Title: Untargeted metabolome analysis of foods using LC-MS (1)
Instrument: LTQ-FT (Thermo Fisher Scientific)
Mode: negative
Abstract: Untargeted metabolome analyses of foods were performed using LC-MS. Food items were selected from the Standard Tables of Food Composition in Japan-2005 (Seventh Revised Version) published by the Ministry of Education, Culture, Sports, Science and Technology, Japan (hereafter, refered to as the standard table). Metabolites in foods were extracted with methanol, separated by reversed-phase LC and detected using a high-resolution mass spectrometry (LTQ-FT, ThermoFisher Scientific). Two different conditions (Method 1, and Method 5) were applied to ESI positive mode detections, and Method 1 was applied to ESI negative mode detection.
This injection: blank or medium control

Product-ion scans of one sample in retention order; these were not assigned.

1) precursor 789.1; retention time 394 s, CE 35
Ion m/z | intensity
770.6 | 1000
761.0 | 84
756.5 | 188
744.0 | 243
742.4 | 78
724.6 | 358
698.7 | 375
664.7 | 332
346.2 | 144

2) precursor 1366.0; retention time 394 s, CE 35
Ion m/z | intensity
1206.0 | 1000

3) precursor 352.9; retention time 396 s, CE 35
Ion m/z | intensity
309.0 | 56
306.9 | 305
265.0 | 653
262.8 | 1000
191.0 | 98

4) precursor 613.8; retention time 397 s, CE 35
Ion m/z | intensity
605.0 | 62
591.2 | 435
590.5 | 1000
585.6 | 51
570.9 | 108
569.4 | 100
567.9 | 902
541.6 | 186
467.6 | 139
219.2 | 106

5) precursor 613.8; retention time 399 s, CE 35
Ion m/z | intensity
601.4 | 153
596.7 | 232
596.0 | 69
595.0 | 373
590.9 | 1000
581.3 | 239
567.9 | 498
566.7 | 200
550.3 | 177
531.0 | 76
488.6 | 235
434.0 | 103
329.3 | 144

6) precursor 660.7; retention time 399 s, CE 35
Ion m/z | intensity
643.0 | 495
263.0 | 1000

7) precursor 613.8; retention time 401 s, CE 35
Ion m/z | intensity
605.6 | 378
594.5 | 170
591.9 | 227
591.2 | 753
570.0 | 578
567.8 | 716
554.8 | 333
526.0 | 225
523.9 | 1000
467.7 | 570
433.8 | 198

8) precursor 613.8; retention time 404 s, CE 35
Ion m/z | intensity
596.8 | 97
595.7 | 378
590.8 | 803
582.0 | 65
577.5 | 306
571.8 | 1000
570.0 | 125
567.9 | 827
566.9 | 540
553.9 | 218
549.9 | 84
545.9 | 96
538.9 | 123
407.1 | 84
175.0 | 136

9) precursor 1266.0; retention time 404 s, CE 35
Ion m/z | intensity
1242.9 | 588
1242.2 | 487
1208.7 | 125
1105.9 | 1000
823.8 | 202
759.0 | 461

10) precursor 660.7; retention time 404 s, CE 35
Ion m/z | intensity
642.9 | 225
625.4 | 74
570.9 | 114
569.0 | 142
352.9 | 1000
263.0 | 129
218.7 | 153
190.8 | 65

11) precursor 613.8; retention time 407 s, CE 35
Ion m/z | intensity
604.4 | 422
599.8 | 189
595.4 | 428
591.1 | 207
589.7 | 252
581.3 | 265
567.7 | 1000
552.3 | 138
524.6 | 138
523.8 | 99
507.8 | 72
467.8 | 213
466.5 | 101

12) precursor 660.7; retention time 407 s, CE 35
Ion m/z | intensity
651.6 | 159
645.9 | 75
642.4 | 114
638.2 | 348
637.2 | 375
629.0 | 164
616.4 | 126
592.8 | 49
589.3 | 68
570.8 | 422
524.8 | 35
513.0 | 41
352.9 | 1000
265.0 | 57
262.8 | 311
